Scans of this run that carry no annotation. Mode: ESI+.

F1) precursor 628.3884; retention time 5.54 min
189.0395 | 48
214.0495 | 57
217.1522 | 216
222.0814 | 63
238.1317 | 57
238.1792 | 999
239.1800 | 128
256.1296 | 198
274.1379 | 117
280.2286 | 48
286.1729 | 71
289.1050 | 60
297.2064 | 73
307.1998 | 505
308.2048 | 53
316.1727 | 46
323.2261 | 45
325.1658 | 47
325.2136 | 148
330.2061 | 59
359.2903 | 48
376.2163 | 106
394.2299 | 337
416.9654 | 48
462.3357 | 56
465.3112 | 47
525.2953 | 50
556.7984 | 47

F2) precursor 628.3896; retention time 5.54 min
182.0712 | 45
187.1069 | 40
194.0237 | 45
212.1037 | 51
217.1546 | 122
222.0863 | 86
238.1788 | 999
239.1810 | 94
240.0949 | 84
245.0955 | 39
253.7562 | 41
256.1233 | 56
289.1908 | 35
307.2032 | 269
308.3164 | 34
311.1653 | 51
314.0289 | 34
325.2110 | 48
339.1624 | 38
343.2162 | 36
348.2404 | 36
376.2233 | 142
377.2263 | 80
394.2358 | 35
438.8045 | 36
483.1906 | 49
558.2382 | 41
613.3577 | 40

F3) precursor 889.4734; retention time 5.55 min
224.1727 | 102
248.1415 | 86
299.0295 | 87
309.1584 | 86
311.1451 | 181
312.1456 | 187
340.6529 | 98
354.3120 | 83
369.3090 | 197
387.3198 | 668
388.3245 | 247
389.3201 | 83
412.1647 | 108
423.0508 | 92
493.3304 | 92
497.1928 | 89
529.3494 | 213
547.3625 | 373
548.3763 | 95
549.3653 | 125
565.3728 | 999
566.3713 | 529
624.6604 | 98
686.3016 | 92
712.3778 | 82
748.3343 | 88
760.0535 | 97
793.4831 | 88

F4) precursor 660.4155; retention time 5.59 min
212.1627 | 90
228.1270 | 81
228.1946 | 287
229.1956 | 68
231.1688 | 91
238.1788 | 267
246.1423 | 71
256.1277 | 173
256.1904 | 999
257.1299 | 68
257.1968 | 71
307.2000 | 228
308.2161 | 98
325.2109 | 327
326.2115 | 161
343.2225 | 72
366.2315 | 63
376.2227 | 199
385.2407 | 69
394.2323 | 545
395.2428 | 100
405.2269 | 68
409.1546 | 67
412.2407 | 344
413.2493 | 77
430.2525 | 76
447.3020 | 92
493.2954 | 75

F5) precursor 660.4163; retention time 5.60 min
187.1060 | 79
212.1006 | 75
228.1342 | 123
228.1948 | 332
231.1687 | 198
238.1158 | 105
238.1773 | 241
239.1835 | 86
246.1456 | 100
256.1289 | 452
256.1896 | 999
257.1923 | 244
307.2007 | 719
308.1980 | 87
312.7973 | 68
325.2128 | 482
326.2208 | 76
327.2298 | 79
366.2370 | 188
376.2204 | 546
384.2409 | 67
394.2328 | 688
394.8380 | 72
402.2696 | 75
412.2424 | 413
413.2401 | 104
430.2484 | 72
465.3117 | 88

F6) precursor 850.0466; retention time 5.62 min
211.0372 | 34
299.2550 | 62
387.1137 | 33
390.2317 | 33
403.3151 | 76
447.2770 | 216
484.2657 | 32
524.4726 | 43
554.2124 | 43
654.3179 | 32
675.9872 | 51
807.9980 | 999
809.0045 | 227
847.4041 | 60

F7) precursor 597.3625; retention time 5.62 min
196.0909 | 68
246.1071 | 53
254.0934 | 46
258.1090 | 86
259.1041 | 49
273.9706 | 52
287.1082 | 49
334.2502 | 341
335.2628 | 52
336.2661 | 999
337.2718 | 370
340.0112 | 47
373.2728 | 64
374.0666 | 59
391.2724 | 708
392.2761 | 440
420.2997 | 56
448.2945 | 139
461.2741 | 57
464.3211 | 363
465.3289 | 152
474.3077 | 96
475.3105 | 58
479.2916 | 165
492.3181 | 330
493.3284 | 161
536.3150 | 48
579.3514 | 51

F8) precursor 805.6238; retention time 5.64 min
349.2829 | 51
367.2963 | 40
385.3044 | 282
386.3048 | 61
403.3146 | 999
404.3184 | 194

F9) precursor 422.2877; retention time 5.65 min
176.0373 | 168
203.0644 | 133
212.0397 | 215
219.2165 | 133
230.0357 | 162
230.0614 | 160
232.1011 | 330
245.1082 | 181
270.1522 | 221
278.0638 | 132
279.1656 | 378
299.2672 | 143
306.0506 | 156
307.0432 | 143
336.2296 | 406
341.1759 | 141
355.0607 | 147
359.2449 | 168
361.2461 | 137
368.2907 | 141
373.7081 | 133
387.2408 | 193
395.7705 | 170
404.7710 | 240
405.2605 | 999
405.7600 | 498
407.2790 | 212
408.2680 | 391

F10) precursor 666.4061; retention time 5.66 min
221.0810 | 249
223.0846 | 203
231.1695 | 201
232.1747 | 213
234.0991 | 251
234.1832 | 387
256.1313 | 303
262.1759 | 999
263.1768 | 771
285.1896 | 245
331.1972 | 429
332.2027 | 444
349.2104 | 458
400.2130 | 265
408.2484 | 460
418.2350 | 962
419.2324 | 566
420.2422 | 197
436.2395 | 609
453.2674 | 269
499.2868 | 394
507.3155 | 385
517.3033 | 344
518.3084 | 400
535.3004 | 207
535.3336 | 240
664.3720 | 230
666.4072 | 195

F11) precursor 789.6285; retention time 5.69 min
327.1321 | 142
328.1293 | 42
333.2845 | 48
339.2940 | 35
351.1321 | 231
351.2984 | 295
352.1360 | 39
352.2926 | 66
369.1435 | 43
369.3089 | 459
370.3103 | 170
371.3146 | 34
385.3047 | 106
386.3037 | 69
387.3206 | 999
388.3253 | 275
389.3282 | 47
403.3142 | 432
404.3189 | 33
408.2430 | 34
581.3563 | 140
787.4283 | 31

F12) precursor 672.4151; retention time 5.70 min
210.1194 | 182
254.2035 | 350
256.1285 | 430
264.1963 | 647
274.1408 | 167
282.2043 | 987
287.1548 | 155
315.2160 | 138
318.2050 | 138
333.2149 | 999
333.2868 | 252
334.2191 | 199
351.2292 | 373
352.2289 | 243
355.2195 | 144
369.2491 | 190
369.3095 | 554
370.3218 | 285
387.3176 | 455
388.3275 | 256
402.2368 | 133
403.2444 | 211
420.2529 | 523
434.2704 | 138
438.2542 | 207
439.2617 | 132
551.2952 | 149
657.9548 | 147

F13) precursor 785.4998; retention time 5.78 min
187.1099 | 267
229.1517 | 273
240.1005 | 164
256.1258 | 250
266.2067 | 827
274.1478 | 210
326.6593 | 204
328.2204 | 179
329.2214 | 160
335.2300 | 176
351.2974 | 155
353.2359 | 170
387.3238 | 447
401.3347 | 593
404.2485 | 250
415.2537 | 243
422.2603 | 755
423.2655 | 172
433.2615 | 271
440.2760 | 154
502.2795 | 563
503.3156 | 158
521.3266 | 229
522.3356 | 182
539.3446 | 151
603.3297 | 198
767.4858 | 254
785.4968 | 999

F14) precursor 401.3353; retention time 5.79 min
218.0844 | 128
230.1131 | 109
232.0482 | 113
236.2389 | 103
237.2186 | 283
246.9553 | 121
254.2437 | 165
259.1203 | 105
259.2412 | 131
270.2687 | 95
286.1942 | 192
288.2573 | 106
320.2913 | 337
321.1168 | 116
321.3044 | 100
327.0930 | 134
331.1255 | 159
338.2973 | 128
345.0997 | 98
347.3034 | 303
365.3063 | 99
366.3096 | 254
383.3233 | 621
384.3214 | 385
385.2642 | 121
386.2783 | 144
398.2234 | 116
401.3359 | 999

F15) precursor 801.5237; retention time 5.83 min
256.1276 | 40
333.2843 | 46
351.2991 | 263
352.2992 | 63
369.3087 | 694
370.3115 | 163
371.3189 | 31
387.3202 | 999
388.3235 | 233
389.3244 | 42

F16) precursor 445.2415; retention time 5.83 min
173.0786 | 585
174.0812 | 74
199.1035 | 39
211.1295 | 121
217.1058 | 999
218.1088 | 72
221.0796 | 59
255.1574 | 688
256.1614 | 151
273.1623 | 54
345.1504 | 231
347.1542 | 33
401.2163 | 57
427.1978 | 33
445.2370 | 261

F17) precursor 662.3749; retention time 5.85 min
192.1398 | 161
230.1533 | 275
248.1618 | 196
256.1269 | 643
258.1457 | 999
270.2026 | 517
274.1403 | 466
276.1585 | 377
317.1847 | 871
318.1887 | 360
327.1708 | 496
328.1771 | 394
339.2275 | 288
345.1778 | 826
373.2207 | 182
396.1884 | 357
397.1898 | 301
407.2181 | 241
408.2442 | 195
414.2010 | 847
415.2031 | 206
426.2576 | 263
431.2389 | 220
432.2089 | 860
449.2505 | 362
452.2431 | 161
514.2840 | 161
531.2760 | 269

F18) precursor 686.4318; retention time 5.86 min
231.1686 | 543
240.0970 | 405
256.1272 | 906
257.1263 | 165
258.1061 | 247
264.1946 | 587
274.1393 | 289
282.2049 | 999
300.2182 | 164
333.2155 | 484
339.1670 | 181
351.2271 | 481
357.1778 | 214
402.2383 | 299
405.2321 | 206
420.2485 | 624
421.2500 | 225
438.2591 | 392
439.2647 | 176
452.2499 | 393
456.2747 | 207
470.2589 | 311
471.2603 | 189
509.3315 | 199
519.3060 | 152
537.3283 | 265
555.3357 | 180
684.3568 | 358

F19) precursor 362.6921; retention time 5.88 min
222.1000 | 217
251.1203 | 234
254.0779 | 164
255.1452 | 212
261.0566 | 175
265.1447 | 228
267.0779 | 155
270.0779 | 164
280.0846 | 157
282.9323 | 185
294.1588 | 161
301.2011 | 172
303.2339 | 236
317.6776 | 252
322.0844 | 152
325.1793 | 164
331.6847 | 186
335.1664 | 327
338.6812 | 201
340.6783 | 999
341.1319 | 166
344.1313 | 153
346.2674 | 159
351.1647 | 194
353.1764 | 343
354.1866 | 163
357.1101 | 175
360.1440 | 199

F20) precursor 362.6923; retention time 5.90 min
179.1683 | 480
254.1337 | 416
259.1448 | 556
270.1471 | 519
284.1421 | 380
288.0885 | 456
291.2294 | 412
293.1544 | 416
294.1690 | 556
295.0257 | 392
300.6720 | 376
301.6707 | 476
303.6778 | 396
304.2619 | 507
305.1385 | 431
311.1644 | 703
315.6694 | 396
324.1223 | 436
336.1656 | 380
340.6741 | 999
343.1802 | 392
345.1806 | 636
350.1688 | 611
351.1775 | 376
353.1705 | 631
353.7029 | 695

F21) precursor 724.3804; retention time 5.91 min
240.1034 | 154
243.0216 | 113
350.1855 | 131
374.1631 | 104
437.1959 | 174
438.1996 | 97
484.2632 | 107
517.3372 | 99
576.3465 | 99
592.3448 | 131
602.3244 | 104
604.3264 | 195
620.3304 | 394
621.3285 | 169
632.3349 | 185
634.3445 | 98
646.3441 | 98
650.3390 | 498
651.3418 | 269
663.3431 | 143
680.3543 | 999
681.3624 | 370
682.3479 | 157
694.3683 | 211
695.3650 | 181
719.9145 | 108
722.4290 | 108
724.3810 | 410

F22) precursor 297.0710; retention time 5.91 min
169.9749 | 72
173.1286 | 69
176.1035 | 46
189.1277 | 69
197.1313 | 83
197.9693 | 49
211.1990 | 58
214.9952 | 432
215.9785 | 496
216.9761 | 91
216.9950 | 156
217.9705 | 86
226.8724 | 49
249.1402 | 79
251.1505 | 100
251.1775 | 34
252.1847 | 53
262.1033 | 77
268.2627 | 999
269.2619 | 98
273.0762 | 53
282.1026 | 73
282.2801 | 241

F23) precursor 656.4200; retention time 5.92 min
194.0908 | 34
201.1214 | 48
217.1522 | 52
218.1589 | 33
238.1785 | 999
239.1801 | 124
240.0969 | 61
241.0782 | 32
245.1826 | 119
256.1279 | 40
264.1935 | 372
265.2049 | 46
266.2036 | 35
270.1424 | 113
271.1518 | 36
307.2013 | 306
308.2050 | 70
325.2132 | 65
333.2171 | 84
334.2136 | 36
351.2209 | 48
366.2325 | 37
376.2185 | 200
394.2314 | 191
395.2430 | 45
402.2351 | 55
403.2404 | 37
420.2492 | 32

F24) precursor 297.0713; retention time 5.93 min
192.0934 | 64
198.0628 | 70
208.1393 | 59
211.2145 | 41
214.9899 | 191
215.9745 | 86
243.0554 | 65
252.1713 | 59
253.1235 | 57
254.2444 | 59
268.2617 | 999
271.2430 | 31
280.1822 | 35
282.2773 | 145
282.3316 | 42
283.0276 | 41
287.0783 | 51
295.1623 | 31

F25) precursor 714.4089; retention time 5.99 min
222.0823 | 221
231.1682 | 839
256.1264 | 633
262.1787 | 848
274.1359 | 452
280.1913 | 266
300.1893 | 229
313.1915 | 307
316.1111 | 209
321.2245 | 232
331.2020 | 441
349.2094 | 656
400.2180 | 502
405.2307 | 261
413.3368 | 224
418.2343 | 999
419.2352 | 240
433.2665 | 212
436.2380 | 896
451.1784 | 244
454.2682 | 301
487.2612 | 238
489.3077 | 423
517.2930 | 306
535.3074 | 672
536.3035 | 312
620.3885 | 270
666.4069 | 252

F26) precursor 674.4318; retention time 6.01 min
187.1047 | 55
228.1339 | 51
231.1676 | 202
242.2101 | 98
246.1428 | 50
252.1951 | 120
254.1760 | 50
256.1273 | 225
270.2045 | 999
271.2094 | 171
274.1398 | 81
321.2180 | 393
322.2194 | 81
339.2267 | 519
340.2307 | 80
357.2385 | 91
369.2051 | 43
380.2524 | 117
390.2385 | 262
391.2392 | 48
398.2630 | 82
408.2466 | 678
409.2518 | 131
416.2736 | 82
426.2593 | 511
427.2617 | 96
444.2703 | 135
479.3225 | 60

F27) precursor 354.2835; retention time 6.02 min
184.0948 | 195
184.1342 | 228
213.0509 | 285
223.1260 | 401
232.1277 | 212
234.0578 | 237
237.1429 | 226
242.0455 | 203
243.0648 | 293
245.0404 | 239
263.2087 | 270
270.0741 | 231
277.2255 | 330
288.1855 | 262
290.1892 | 199
296.1739 | 201
305.1447 | 235
309.2262 | 206
319.1665 | 411
327.1278 | 220
328.1878 | 264
337.1786 | 999
349.1695 | 206
352.1850 | 442
352.2942 | 222

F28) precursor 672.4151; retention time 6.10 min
187.1059 | 126
217.1523 | 232
240.1026 | 119
256.1264 | 363
264.1955 | 509
265.1965 | 326
274.1390 | 213
278.2110 | 162
279.2149 | 152
282.1063 | 273
282.2051 | 999
283.2089 | 133
300.1167 | 156
300.2135 | 265
333.2133 | 106
334.2209 | 101
351.2249 | 253
369.2361 | 219
391.2142 | 105
402.2379 | 103
403.2410 | 157
420.2485 | 276
421.2447 | 119
438.2565 | 287
439.2552 | 101
456.2677 | 246
537.3262 | 119
555.3336 | 198

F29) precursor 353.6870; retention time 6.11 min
246.1286 | 392
261.1376 | 414
268.1357 | 306
284.1432 | 362
305.1326 | 392
311.1687 | 465
318.6662 | 357
319.1685 | 843
324.6682 | 449
333.6674 | 682
334.0646 | 424
334.1761 | 913
336.1620 | 567
337.1825 | 999

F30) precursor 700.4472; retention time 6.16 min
201.1190 | 254
231.1691 | 492
245.1824 | 510
256.1302 | 394
264.1934 | 401
270.1416 | 559
274.1396 | 289
278.2078 | 564
282.2031 | 999
283.2060 | 235
296.2204 | 976
297.2204 | 303
337.2518 | 245
347.2262 | 287
351.2210 | 452
365.2412 | 520
369.2153 | 219
371.2491 | 231
385.2787 | 272
393.2560 | 254
420.2529 | 391
434.2726 | 371
435.2660 | 252
438.2649 | 393
442.2948 | 249
452.2725 | 365
512.2804 | 237
533.3279 | 238

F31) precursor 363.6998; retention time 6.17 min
169.1203 | 369
192.0835 | 402
211.1081 | 413
240.1937 | 656
241.2033 | 464
270.1377 | 523
288.0869 | 604
300.0869 | 822
300.6755 | 494
306.6659 | 505
307.1563 | 483
319.6862 | 453
330.6855 | 523
333.1833 | 815
339.6902 | 365
341.6910 | 999
342.1894 | 653
342.6933 | 435
347.6812 | 387
352.2037 | 763
353.2044 | 501
354.6899 | 535
355.1890 | 383
363.7034 | 995

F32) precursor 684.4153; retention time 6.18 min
187.1072 | 67
228.1353 | 66
231.1695 | 217
238.1160 | 72
240.0955 | 97
256.1258 | 492
256.2242 | 198
266.2073 | 225
280.1902 | 243
284.2206 | 999
335.2314 | 454
337.2148 | 58
339.2232 | 72
353.2422 | 422
363.6992 | 143
367.2178 | 116
404.2555 | 199
405.2314 | 73
412.2782 | 108
422.2621 | 634
436.2397 | 83
440.2727 | 433
454.2485 | 71
458.2844 | 75
493.3314 | 59
539.3377 | 76
553.3289 | 66
682.3659 | 66

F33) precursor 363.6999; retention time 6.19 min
222.0963 | 309
249.0776 | 357
255.1431 | 340
259.3092 | 343
260.7421 | 309
277.1423 | 357
288.0872 | 347
295.1758 | 367
304.1431 | 343
305.1623 | 388
313.1771 | 477
317.1361 | 364
318.0972 | 402
319.1836 | 323
325.1532 | 336
327.6933 | 583
331.1921 | 316
335.1475 | 615
337.1811 | 553
341.6807 | 765
342.1927 | 769
352.1873 | 615
353.1771 | 347
353.6852 | 553
355.1879 | 484
361.1888 | 312
361.2802 | 481
363.6966 | 999

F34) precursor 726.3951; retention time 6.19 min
246.1444 | 103
290.2118 | 230
308.2165 | 109
313.3529 | 163
377.2406 | 126
393.1662 | 120
509.2670 | 123
574.8132 | 109
618.3118 | 269
622.3536 | 189
623.3528 | 214
624.3644 | 208
634.3398 | 268
649.3707 | 201
652.3605 | 692
653.3624 | 152
656.3423 | 127
664.3612 | 292
678.3535 | 123
679.4128 | 133
682.3679 | 999
683.3708 | 386
684.3749 | 265
696.3818 | 238
708.3790 | 120
722.4320 | 252
723.4311 | 536
724.4353 | 231

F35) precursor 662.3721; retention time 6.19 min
190.0908 | 20
256.2008 | 21
288.0823 | 20
299.2666 | 19
340.1838 | 30
341.1792 | 22
348.6558 | 20
367.2931 | 21
391.2267 | 19
427.2122 | 29
450.2144 | 37
459.2209 | 19
487.2478 | 30
504.2942 | 27
506.3140 | 23
519.4324 | 19
549.2833 | 138
550.2933 | 63
551.3138 | 32
563.2952 | 70
564.2931 | 21
588.3295 | 22
600.3335 | 26
618.3450 | 34
619.3448 | 49
645.3685 | 26
658.4277 | 19
662.3704 | 999

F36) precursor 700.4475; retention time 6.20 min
187.1053 | 86
217.1576 | 127
240.0970 | 103
256.1284 | 279
264.1943 | 87
270.1385 | 109
274.1379 | 140
280.1974 | 71
282.1967 | 76
282.2393 | 202
289.1501 | 69
292.2258 | 247
310.2372 | 999
311.2383 | 141
351.1216 | 92
361.2477 | 374
375.1668 | 69
379.2566 | 272
397.1951 | 73
405.2444 | 103
420.2468 | 110
420.3048 | 76
436.2548 | 92
448.2803 | 361
466.2883 | 239
467.2873 | 90
484.2947 | 98
591.3304 | 158

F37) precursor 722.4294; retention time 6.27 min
199.1679 | 13
229.1003 | 7
282.2086 | 10
331.1653 | 10
378.2359 | 8
435.2750 | 9
443.1849 | 8
450.2500 | 10
461.2133 | 11
501.2763 | 13
589.2957 | 8
609.3334 | 21
648.4080 | 14
655.3458 | 8
656.4197 | 8
660.3721 | 15
661.3688 | 11
672.3621 | 10
678.3914 | 28
679.4214 | 8
690.3811 | 36
691.3917 | 11
693.4182 | 16
696.3842 | 12
704.4152 | 36
705.4309 | 8
720.3822 | 35
722.4299 | 999

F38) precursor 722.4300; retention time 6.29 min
314.2139 | 20
354.1996 | 9
360.6895 | 12
361.1987 | 8
441.2283 | 16
448.2097 | 12
452.2559 | 8
501.2780 | 17
616.3768 | 15
660.3663 | 31
661.3708 | 22
666.3838 | 17
672.3618 | 28
673.3700 | 11
674.3726 | 9
678.4107 | 23
679.3932 | 10
686.4005 | 14
690.3705 | 83
691.3741 | 23
692.4133 | 13
696.3971 | 12
702.3757 | 20
703.3768 | 9
704.4261 | 41
705.4234 | 15
720.3860 | 157
722.4287 | 999

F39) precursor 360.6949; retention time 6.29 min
187.1010 | 317
249.0722 | 394
257.1360 | 294
266.1436 | 707
268.1588 | 251
285.1739 | 288
290.1765 | 260
291.2448 | 266
304.1518 | 239
305.1403 | 328
308.1848 | 253
319.1610 | 256
326.1216 | 285
328.6824 | 407
333.1794 | 999
335.0945 | 245
337.1174 | 292
344.1767 | 232
351.1960 | 667
351.6835 | 232

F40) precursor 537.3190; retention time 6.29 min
239.2353 | 71
280.2663 | 41
308.2569 | 999
309.2619 | 205
350.1612 | 45
395.2933 | 38
413.3025 | 180
414.2968 | 78
461.1968 | 57

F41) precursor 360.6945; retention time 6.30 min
239.0936 | 745
251.1401 | 607
253.1065 | 712
259.2038 | 740
264.1370 | 734
277.2271 | 999
281.1440 | 646
304.1565 | 894
321.6765 | 596
322.1876 | 795
338.1899 | 999
345.6935 | 607
347.2089 | 591
351.1979 | 878
351.6920 | 563
352.1901 | 833

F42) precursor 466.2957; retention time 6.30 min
225.1004 | 67
242.1276 | 276
243.1328 | 31
268.1064 | 117
285.1319 | 107
294.2744 | 32
324.2051 | 999
325.2079 | 206
325.2732 | 627
326.2750 | 82
350.1837 | 473
351.1920 | 145
367.2104 | 223
368.2136 | 55
449.2886 | 30

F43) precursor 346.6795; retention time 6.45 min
189.0749 | 265
204.1091 | 252
235.1214 | 329
236.1291 | 241
244.1290 | 210
252.1319 | 256
254.1398 | 257
259.1377 | 798
260.1480 | 226
261.0806 | 276
264.2137 | 210
268.1415 | 307
274.1462 | 665
291.1222 | 210
292.1247 | 235
295.1696 | 220
297.1482 | 599
309.1215 | 235
310.1732 | 238
319.1655 | 405
323.6727 | 193
330.1277 | 248
337.1790 | 449
338.1797 | 191
346.6752 | 999

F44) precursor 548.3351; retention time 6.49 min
179.0350 | 117
202.0192 | 60
217.0260 | 33
234.0507 | 49
239.2349 | 80
256.2626 | 999
257.2644 | 130
280.2615 | 42
284.2373 | 43
298.2734 | 55
312.2346 | 35
388.2856 | 46

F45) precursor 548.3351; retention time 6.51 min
179.0362 | 165
188.0589 | 46
217.0289 | 110
219.0419 | 68
234.0517 | 74
239.2375 | 103
256.2630 | 999
257.2672 | 120
280.2603 | 58
284.2390 | 33
298.2732 | 78
299.2615 | 32
308.2573 | 38
313.2731 | 36
342.2491 | 46
388.2838 | 100
398.2692 | 36

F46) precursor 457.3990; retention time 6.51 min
247.2463 | 35
282.2803 | 42
300.2871 | 29
313.2720 | 67
314.2731 | 29
354.3379 | 26
355.3347 | 23
356.2211 | 25
380.3129 | 367
381.3207 | 84
382.3167 | 26
398.3253 | 649
399.3261 | 163
457.3976 | 999

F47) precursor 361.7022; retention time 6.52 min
220.0515 | 335
233.1901 | 231
257.1328 | 379
261.1493 | 249
265.2217 | 568
266.2123 | 241
267.1726 | 270
275.1632 | 519
276.1588 | 288
281.1544 | 244
285.1650 | 340
286.1237 | 278
296.1630 | 563
304.6689 | 875
305.1660 | 234
311.0969 | 275
314.6910 | 381
321.1925 | 509
330.1913 | 249
339.2032 | 773
344.3285 | 254
346.2429 | 311
351.2186 | 267
352.6935 | 304
359.2357 | 539
361.6996 | 999

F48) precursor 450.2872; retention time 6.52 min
212.1091 | 30
239.2332 | 46
252.2630 | 37
280.2632 | 130
281.2664 | 45
308.2572 | 34
326.2690 | 999
327.2688 | 172

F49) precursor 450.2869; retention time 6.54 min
239.2318 | 30
280.2628 | 242
308.2597 | 59
326.2677 | 999
327.2692 | 277

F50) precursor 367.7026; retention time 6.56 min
273.1533 | 303
288.1585 | 634
302.1685 | 282
305.6815 | 191
310.6659 | 999
311.1597 | 340
322.2050 | 211
330.6900 | 199
339.6835 | 250
344.7003 | 325
347.1998 | 972
348.6930 | 610
349.6844 | 213
358.1414 | 194
359.1976 | 507
361.7049 | 216
365.2033 | 372
367.6996 | 662

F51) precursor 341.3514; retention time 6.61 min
165.0630 | 110
173.0968 | 86
177.0654 | 181
198.1406 | 171
213.2440 | 110
223.0659 | 95
224.0767 | 155
238.2622 | 188
239.2268 | 201
240.2390 | 110
241.2406 | 127
256.2619 | 756
257.2821 | 72
259.1551 | 161
263.2349 | 150
282.3145 | 219
296.3284 | 127
303.1000 | 94
321.3135 | 92
322.3094 | 148
322.3426 | 224
322.7822 | 105
323.3446 | 72
324.2378 | 91
324.3243 | 999
325.3142 | 188
326.1117 | 81
341.3492 | 785

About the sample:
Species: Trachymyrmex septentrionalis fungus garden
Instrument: maXis
Method: C18 reversed phase, ESI, maXis Q-TOF
Material: fungus garden
Extract: dichloromethane/methanol
Data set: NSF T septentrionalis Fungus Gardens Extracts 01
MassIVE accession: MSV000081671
